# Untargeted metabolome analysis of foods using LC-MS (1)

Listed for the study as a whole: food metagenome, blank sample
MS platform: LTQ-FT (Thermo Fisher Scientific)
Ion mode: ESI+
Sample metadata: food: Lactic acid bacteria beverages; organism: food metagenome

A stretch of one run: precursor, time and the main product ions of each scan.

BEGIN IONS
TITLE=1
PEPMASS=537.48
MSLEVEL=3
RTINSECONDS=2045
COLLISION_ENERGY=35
323.365 62
341.414 3
351.762 3
381.551 3
393.293 2
422.687 4
440.496 5
466.465 5
468.516 2
509.480 6
519.528 100
520.698 2
END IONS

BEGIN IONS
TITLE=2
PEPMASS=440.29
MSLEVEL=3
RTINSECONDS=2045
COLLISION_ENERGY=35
147.023 2
244.189 100
END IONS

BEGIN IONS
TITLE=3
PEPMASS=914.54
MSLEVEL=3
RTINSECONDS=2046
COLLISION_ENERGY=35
537.765 6
568.303 4
645.873 7
663.783 21
701.650 9
731.623 9
749.554 4
813.721 11
824.599 3
830.588 17
842.873 10
860.574 61
878.412 12
896.457 100
END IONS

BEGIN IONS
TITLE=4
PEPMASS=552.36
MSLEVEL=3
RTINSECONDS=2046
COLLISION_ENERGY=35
244.245 50
320.212 4
422.334 9
440.037 9
440.990 4
470.384 15
479.923 7
534.896 11
543.756 100
END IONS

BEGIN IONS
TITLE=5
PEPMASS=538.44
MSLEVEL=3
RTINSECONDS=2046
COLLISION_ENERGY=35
323.369 25
324.388 48
341.272 8
342.329 9
394.409 7
410.060 6
423.563 13
424.920 11
425.648 8
439.343 7
502.457 5
510.426 15
520.397 100
521.390 12
END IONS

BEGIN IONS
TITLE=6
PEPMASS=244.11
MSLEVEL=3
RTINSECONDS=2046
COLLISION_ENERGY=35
100.859 4
129.146 9
130.056 17
147.020 100
189.497 2
198.175 3
225.991 13
227.065 79
END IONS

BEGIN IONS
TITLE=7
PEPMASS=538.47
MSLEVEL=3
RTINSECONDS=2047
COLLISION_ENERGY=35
323.214 23
324.378 54
325.280 6
342.366 14
393.963 8
396.460 6
422.557 11
425.352 17
433.676 7
439.380 8
451.562 8
510.377 11
520.441 100
521.414 8
END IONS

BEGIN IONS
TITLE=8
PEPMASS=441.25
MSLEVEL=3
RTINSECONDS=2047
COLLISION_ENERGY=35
130.463 53
244.185 100
245.094 79
333.654 95
END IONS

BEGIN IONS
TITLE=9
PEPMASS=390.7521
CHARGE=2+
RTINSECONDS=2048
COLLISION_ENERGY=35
244.143 57
341.341 34
440.248 36
537.405 100
538.450 2
553.395 4
634.505 5
END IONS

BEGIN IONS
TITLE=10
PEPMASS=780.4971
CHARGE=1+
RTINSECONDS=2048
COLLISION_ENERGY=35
244.180 27
309.834 4
323.319 13
341.408 4
409.181 4
440.291 48
509.495 11
519.393 19
537.390 100
553.427 14
634.632 6
652.282 5
762.557 11
763.557 19
END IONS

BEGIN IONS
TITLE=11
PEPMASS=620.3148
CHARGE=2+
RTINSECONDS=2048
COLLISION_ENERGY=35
444.242 52
497.104 46
512.307 47
521.277 43
530.268 100
539.426 67
545.457 58
554.361 26
577.950 28
593.372 28
602.362 43
796.544 71
1089.603 33
1107.583 47
END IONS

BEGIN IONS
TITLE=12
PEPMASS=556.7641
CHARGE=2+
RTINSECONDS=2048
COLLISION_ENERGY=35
434.001 30
440.070 5
448.969 100
449.796 4
457.566 5
458.261 3
466.703 23
467.360 17
529.950 3
538.917 30
547.794 9
765.494 3
788.564 6
789.530 4
END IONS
